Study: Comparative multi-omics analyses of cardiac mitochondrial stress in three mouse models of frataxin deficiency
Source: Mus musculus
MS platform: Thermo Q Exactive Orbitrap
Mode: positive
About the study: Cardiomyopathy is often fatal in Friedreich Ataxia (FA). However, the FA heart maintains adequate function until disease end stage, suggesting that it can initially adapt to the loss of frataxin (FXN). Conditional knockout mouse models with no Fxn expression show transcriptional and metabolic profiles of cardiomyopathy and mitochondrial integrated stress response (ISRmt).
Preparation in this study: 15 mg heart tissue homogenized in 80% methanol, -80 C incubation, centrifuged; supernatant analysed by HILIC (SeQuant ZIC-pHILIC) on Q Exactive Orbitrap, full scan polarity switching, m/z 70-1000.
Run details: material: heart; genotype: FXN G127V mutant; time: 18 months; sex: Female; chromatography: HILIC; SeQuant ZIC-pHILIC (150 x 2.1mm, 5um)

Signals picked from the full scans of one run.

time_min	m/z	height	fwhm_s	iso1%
14.31	397.103	1.0e5	16	-
14.31	132.113	7.1e4	26	-
14.31	133.076	3.6e4	261	-
14.33	313.064	2.8e5	13	-
14.33	213.121	8.1e4	16	-
14.35	134.045	1.2e5	18	-
14.38	249.072	1.4e5	16	-
14.38	172.097	6.5e4	374	-
14.42	412.005	6.2e4	12	-
14.46	336.140	8.0e4	16	-
14.51	746.099	1.2e5	20	30
14.51	332.020	8.9e4	14	-
14.51	509.973	6.0e4	16	-
14.51	735.075	4.3e4	11	-
14.51	757.058	3.5e4	9	-
14.53	385.068	4.0e5	14	9
14.53	316.952	4.6e4	24	-
14.53	705.065	4.3e4	9	-
14.55	350.031	5.7e4	14	-
14.57	137.983	1.0e5	16	-
14.57	252.977	5.4e4	16	-
14.57	284.197	4.1e4	32	-
14.57	248.022	3.6e4	12	-
14.59	260.001	1.0e5	21	-
14.59	133.028	7.2e4	14	-
14.59	257.933	6.0e4	16	-
14.62	183.965	1.7e5	22	-
14.62	355.057	1.0e5	16	-
14.62	244.024	5.8e4	21	-
14.64	133.097	2.7e5	25	-
14.64	360.013	2.5e5	17	8
14.64	142.939	2.4e5	22	-
14.64	158.621	1.6e5	26	-
14.64	218.103	1.1e5	369	-
14.64	606.085	5.9e4	16	-
14.64	204.033	5.1e4	16	-
14.64	479.962	3.3e4	16	-
14.66	444.032	1.7e5	24	13
14.66	262.888	1.1e5	18	-
14.66	320.020	3.5e4	13	-
14.68	281.078	5.3e4	13	-
14.73	164.921	6.8e4	26	-
14.73	262.898	3.5e4	11	-
14.79	189.135	1.6e5	24	-
14.82	142.086	1.1e5	36	-
14.82	164.930	8.8e4	12	-
14.82	262.907	4.8e4	11	-
14.82	372.216	4.0e4	13	-
14.84	183.110	4.6e4	15	-
14.84	290.207	3.9e4	26	-
14.84	114.111	3.3e4	242	-
14.86	203.151	3.6e4	25	-
14.90	356.957	4.0e4	33	-
14.97	354.007	7.8e4	22	-
14.97	318.040	4.7e4	20	-
14.99	316.052	3.5e5	18	17
14.99	275.025	1.1e5	20	-
14.99	332.029	5.2e4	18	-
14.99	505.008	3.2e4	12	-
15.01	215.016	2.2e5	12	-
15.01	407.031	9.2e4	14	21
15.01	313.034	6.9e4	21	-
15.01	429.013	4.0e4	16	-
15.01	256.030	3.7e4	20	-
15.01	246.192	3.7e4	20	-
15.03	297.057	1.4e5	18	16
15.03	409.019	4.8e4	16	-
15.03	423.008	4.1e4	16	-
15.06	297.007	8.2e4	26	-
15.06	139.018	5.5e4	279	-
15.08	247.179	8.7e4	21	-
15.08	182.032	8.4e4	248	-
15.08	123.594	8.4e4	14	-
15.08	341.004	8.0e4	29	-
15.08	277.014	4.5e4	21	-
15.08	272.008	3.6e4	21	-
15.08	238.002	3.3e4	24	-
15.10	322.993	8.2e4	29	-
15.10	384.967	7.3e4	44	-
15.10	369.985	3.9e4	22	-
15.12	306.076	1.5e5	16	-
15.12	268.163	1.1e5	24	-
15.12	362.985	6.3e4	25	-
15.12	260.172	5.6e4	22	-
15.12	246.195	5.1e4	17	-
15.12	328.057	4.5e4	11	-
15.12	258.980	3.9e4	30	-
15.12	374.990	3.2e4	21	-
15.21	114.063	3.5e4	42	-
15.32	424.102	7.1e4	16	-
15.34	486.064	1.4e5	15	18
15.34	508.046	3.5e4	15	-
15.34	487.214	3.4e4	20	-
15.52	325.161	1.4e5	21	13
15.52	114.069	8.5e4	7	-
15.52	347.143	3.6e4	15	-
15.54	340.020	3.9e4	19	-
15.59	114.062	3.4e4	127	-
15.66	174.124	3.3e4	23	-
15.68	133.076	3.4e4	9	-
15.70	189.135	4.7e4	21	-
15.72	311.036	4.6e4	23	-
15.72	324.063	3.8e4	23	-
15.72	166.055	3.2e4	178	-
15.74	149.117	5.2e4	24	-
15.77	147.119	7.1e4	20	-
15.77	147.108	6.2e4	20	-
15.77	147.105	3.8e4	20	-
15.79	128.071	1.8e5	412	-
15.79	358.201	1.6e5	17	-
15.79	162.055	6.9e4	376	-
15.79	329.069	4.2e4	23	-
15.79	249.103	4.0e4	21	-
15.79	99.092	3.6e4	31	-
15.81	191.077	2.7e5	21	-
15.81	169.095	2.6e5	23	-
15.81	129.102	2.0e5	35	-
15.81	84.081	1.3e5	37	-
15.81	158.165	8.0e4	118	-
15.81	251.085	4.2e4	24	-
15.81	413.165	3.5e4	16	-
15.86	291.113	9.4e4	20	-
15.86	245.081	4.2e4	23	-
15.86	267.072	3.7e4	24	-
15.88	234.077	1.4e5	171	-
15.88	102.091	9.6e4	200	-
15.88	327.080	7.5e4	23	-
15.88	289.054	7.4e4	25	-
15.88	229.103	7.1e4	24	-
15.92	598.069	5.6e4	17	-
15.92	286.108	5.4e4	23	-
15.99	74.071	1.1e5	87	-
16.06	195.123	9.6e4	411	-
16.06	138.091	4.8e4	374	-
16.10	140.002	1.1e5	258	-
16.17	175.111	7.4e4	12	-
16.28	186.113	3.3e4	282	-
16.30	386.207	6.0e4	24	-
16.30	222.001	5.1e4	129	-
16.30	319.119	3.9e4	23	-
16.32	158.093	2.1e5	21	-
16.32	219.083	1.9e5	24	-
16.32	317.060	9.9e4	23	-
16.32	295.078	9.7e4	25	-
16.32	355.086	7.0e4	23	-
16.32	180.066	4.7e4	370	-
16.32	185.050	4.4e4	122	-
16.32	314.114	4.2e4	23	-
16.32	179.090	3.8e4	23	-
16.32	295.069	3.3e4	23	-
16.34	176.117	2.1e5	24	-
16.34	175.109	6.9e4	12	-
16.34	70.065	3.5e4	29	-
16.37	74.096	3.8e5	374	-
16.37	127.098	2.7e5	23	-
16.37	130.098	2.7e5	28	-
16.46	151.097	2.2e5	383	-
16.46	147.092	3.8e4	234	-
16.55	183.062	5.9e4	253	-
16.55	243.983	3.3e4	143	-
16.59	149.060	9.7e4	348	-
16.61	275.978	5.3e4	99	-
16.64	126.091	3.7e4	360	-
16.66	199.039	5.3e4	182	-
16.68	264.012	4.7e4	138	-
16.70	240.012	4.3e4	99	-
16.70	184.046	3.8e4	204	-
16.79	259.961	5.9e4	99	-
16.84	293.989	3.7e4	99	-
16.93	100.039	5.3e4	377	-
16.95	96.044	2.2e5	285	-
16.97	307.019	4.2e4	91	-
16.97	179.082	3.9e4	330	-
16.97	124.024	3.3e4	248	-
17.09	239.128	4.2e4	354	-
17.11	153.102	4.4e4	358	-
17.13	174.113	4.0e4	319	-
17.13	228.064	3.7e4	110	-
17.13	454.870	3.5e4	77	-
17.15	225.072	1.3e5	249	-
17.20	125.071	3.3e5	520	-
17.20	136.076	8.5e4	335	-
17.20	142.050	4.3e4	357	-
17.22	155.082	8.1e4	409	-
17.22	144.048	4.3e4	336	-
17.24	339.971	3.9e4	89	-
17.26	198.001	3.9e4	132	-
17.29	180.160	1.6e5	353	-
17.29	298.944	8.6e4	67	-
17.29	262.907	6.2e4	66	-
17.31	88.076	1.7e5	412	-
17.31	181.097	4.2e4	354	-
17.33	245.071	3.5e4	89	-
17.35	110.060	1.3e5	291	-
17.35	164.071	8.9e4	371	-
17.35	114.069	5.7e4	9	-
17.35	108.081	4.7e4	359	-
17.38	227.061	3.6e5	200	-
17.38	146.165	3.1e5	38	8
17.38	222.005	1.5e5	90	-
